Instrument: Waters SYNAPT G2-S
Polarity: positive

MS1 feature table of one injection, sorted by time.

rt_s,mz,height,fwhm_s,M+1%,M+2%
323,171.113,3.7e2,3,-,-
323,158.997,2.4e2,2,-,-
324,448.255,3.4e2,2,-,-
324,447.267,2.6e2,1,-,-
325,171.112,3.3e2,3,-,-
326,331.213,3.3e2,3,50,-
327,492.282,2.0e2,3,-,-
328,175.625,3.4e2,2,-,-
328,124.040,1.9e2,1,-,-
328,513.310,2.0e2,4,-,-
330,158.995,2.7e2,6,-,-
330,448.244,2.1e2,1,-,-
331,274.180,2.7e2,4,-,-
331,180.127,3.6e2,1,-,-
332,194.118,2.8e2,2,-,-
332,361.176,1.9e2,2,-,-
333,176.127,2.4e2,3,-,-
334,448.255,3.3e2,1,-,-
334,331.717,2.9e2,1,-,-
334,447.269,1.9e2,4,-,-
334,492.278,3.5e2,4,-,-
334,170.129,3.2e2,1,-,-
335,634.319,3.0e2,1,-,-
335,274.181,3.7e2,1,-,-
335,388.178,2.0e2,1,-,-
335,140.002,2.7e2,2,-,-
335,421.237,1.9e2,1,-,-
335,448.257,3.1e2,4,-,-
336,171.112,3.0e2,4,-,-
336,205.664,2.0e2,3,-,-
336,331.712,2.0e2,3,-,-
337,325.211,2.1e2,2,-,-
337,111.091,2.3e2,3,-,-
337,187.125,2.1e2,1,-,-
337,167.094,3.9e2,4,-,-
337,448.250,2.9e2,1,-,-
338,136.062,2.1e2,4,-,-
338,150.112,2.0e2,3,-,-
338,147.013,1.9e2,1,-,-
338,492.288,2.1e2,2,-,-
339,158.997,3.9e2,1,-,-
339,331.213,3.3e2,5,-,-
339,256.100,2.1e2,1,-,-
340,447.270,2.3e2,3,-,-
340,205.162,3.9e2,1,-,-
340,448.253,3.3e2,4,-,-
340,274.179,2.0e2,5,-,-
340,634.317,2.0e2,4,-,-
340,279.091,1.9e2,5,-,-
341,175.625,4.3e2,3,-,-
341,171.111,2.6e2,3,-,-
343,447.275,2.4e2,3,-,-
343,342.720,2.2e2,3,-,-
343,279.096,2.0e2,3,-,-
344,421.235,2.3e2,1,-,-
344,345.281,3.8e2,1,-,-
344,221.030,1.9e2,2,-,-
344,171.113,3.3e2,1,-,-
344,448.252,2.5e2,1,-,-
345,229.052,4.1e2,1,-,-
345,189.057,1.9e2,5,-,-
345,111.092,2.9e2,1,-,-
345,149.023,2.1e2,2,-,-
346,463.241,2.0e2,2,-,-
346,170.128,3.8e2,5,-,-
346,331.716,2.0e2,2,-,-
347,492.274,2.2e2,1,-,-
347,171.149,3.5e2,4,-,-
347,421.235,2.6e2,4,-,-
348,448.252,4.2e2,2,-,-
348,104.070,2.6e2,4,-,-
348,325.211,2.0e2,2,-,-
348,194.118,2.4e2,2,-,-
348,158.998,2.9e2,2,-,-
349,158.996,2.7e2,5,-,-
349,176.128,1.9e2,1,-,-
349,331.713,1.9e2,2,-,-
349,477.260,2.4e2,1,-,-
349,421.232,2.8e2,1,-,-
349,308.708,2.3e2,2,-,-
350,170.128,2.3e2,2,-,-
350,268.179,1.9e2,1,-,-
351,492.274,3.0e2,1,-,-
351,361.177,2.6e2,2,-,-
351,194.115,1.9e2,1,-,-
351,331.214,2.7e2,1,-,-
352,171.113,3.3e2,1,-,-
352,189.058,2.8e2,2,-,-
353,345.284,4.2e2,1,-,-
354,136.062,1.9e2,1,-,-
356,331.213,3.4e2,1,-,-
356,140.002,2.8e2,9,-,-
357,194.117,2.6e2,1,-,-
357,446.270,4.1e2,1,-,-
357,111.092,3.2e2,1,-,-
357,170.129,3.7e2,1,-,-
357,421.236,3.6e2,3,-,-
358,634.313,2.2e2,2,-,-
358,150.112,2.5e2,1,-,-
358,331.715,2.1e2,1,-,-
358,345.282,4.2e2,1,-,-
358,268.102,2.1e2,1,-,-
358,104.071,2.1e2,1,-,-
358,492.274,2.5e2,2,-,-
358,388.179,1.9e2,3,-,-
359,298.109,2.0e2,1,-,-
359,345.278,2.4e2,1,-,-
360,448.253,4.0e2,1,-,-
360,104.071,2.0e2,2,-,-
361,345.282,3.2e2,6,-,-
361,274.178,3.0e2,2,-,-
361,492.281,2.8e2,2,-,-
361,447.272,2.0e2,2,-,-
361,124.039,2.1e2,1,-,-
361,170.128,3.3e2,1,-,-
362,158.996,3.4e2,2,-,-
362,171.112,2.8e2,5,-,-
362,325.157,2.5e2,1,-,-
362,136.062,2.2e2,3,-,-
363,361.178,2.3e2,3,-,-
363,331.213,2.8e2,1,-,-
363,274.178,2.5e2,1,-,-
364,104.070,2.2e2,1,-,-
364,388.178,2.0e2,3,-,-
364,492.278,1.9e2,1,-,-
364,325.211,2.4e2,1,-,-
364,279.093,2.2e2,2,-,-
365,205.163,4.1e2,1,-,-
365,558.322,2.2e2,1,-,-
365,114.092,2.1e2,2,-,-
365,446.274,2.0e2,2,-,-
365,111.092,3.6e2,1,-,-
365,158.998,2.5e2,1,-,-
365,194.118,2.1e2,1,-,-
366,189.057,2.2e2,1,-,-
366,158.012,2.0e2,3,-,-
367,513.308,2.1e2,3,-,-
367,158.996,2.5e2,11,-,-
367,171.149,3.5e2,4,-,-
367,345.283,4.2e2,4,-,-
369,448.256,2.7e2,4,-,-
369,175.625,3.3e2,4,-,-
369,514.297,1.9e2,3,-,-
370,421.234,2.5e2,2,-,-
370,194.117,2.3e2,3,-,-
370,361.178,2.2e2,4,-,-
370,447.264,2.2e2,1,-,-
370,279.094,2.0e2,2,-,-
370,331.211,3.0e2,7,-,-
370,463.244,1.9e2,3,-,-
370,171.114,2.6e2,2,-,-
371,477.260,2.7e2,2,-,-
371,140.002,2.4e2,2,-,-
371,268.105,2.0e2,3,-,-
372,205.160,3.9e2,2,-,-
372,274.177,2.1e2,2,-,-
372,171.112,2.5e2,2,-,-
373,513.310,2.0e2,1,-,-
373,205.663,1.9e2,1,-,-
374,292.139,2.6e2,1,-,-
374,325.210,1.9e2,3,-,-
375,150.113,1.9e2,2,-,-
375,147.011,4.0e2,3,-,-
375,230.053,1.9e2,1,-,-
375,308.709,2.7e2,1,-,-
376,274.181,2.3e2,2,-,-
376,634.316,2.7e2,1,-,-
376,477.262,2.3e2,3,-,-
376,194.118,2.8e2,2,-,-
376,111.092,3.1e2,2,-,-
377,279.092,2.8e2,2,-,-
377,149.024,2.0e2,1,-,-
377,365.211,2.0e2,1,-,-
377,331.212,2.8e2,1,-,-
378,136.062,2.8e2,2,-,-
378,292.141,2.3e2,1,-,-
378,170.129,2.7e2,2,-,-
378,298.106,2.0e2,1,-,-
378,448.252,3.7e2,1,-,-
378,331.217,2.9e2,1,-,-
378,325.210,2.6e2,5,-,-
378,205.662,2.5e2,1,-,-
378,244.643,2.5e2,1,-,-
379,140.002,3.0e2,1,-,-
379,308.704,1.9e2,1,-,-
380,421.235,2.1e2,6,-,-
380,171.113,2.6e2,5,-,-
380,140.001,3.2e2,3,-,-
381,111.092,3.5e2,3,-,-
381,104.071,2.1e2,3,-,-
381,503.284,1.9e2,2,-,-
382,274.176,3.5e2,2,-,-
382,448.256,2.8e2,2,-,-
383,230.052,2.1e2,4,-,-
383,158.996,3.3e2,1,-,-
383,175.624,3.3e2,1,-,-
384,492.280,3.2e2,2,-,-
384,377.173,2.5e2,1,-,-
385,345.282,4.2e2,2,-,-
385,274.180,2.4e2,1,-,-
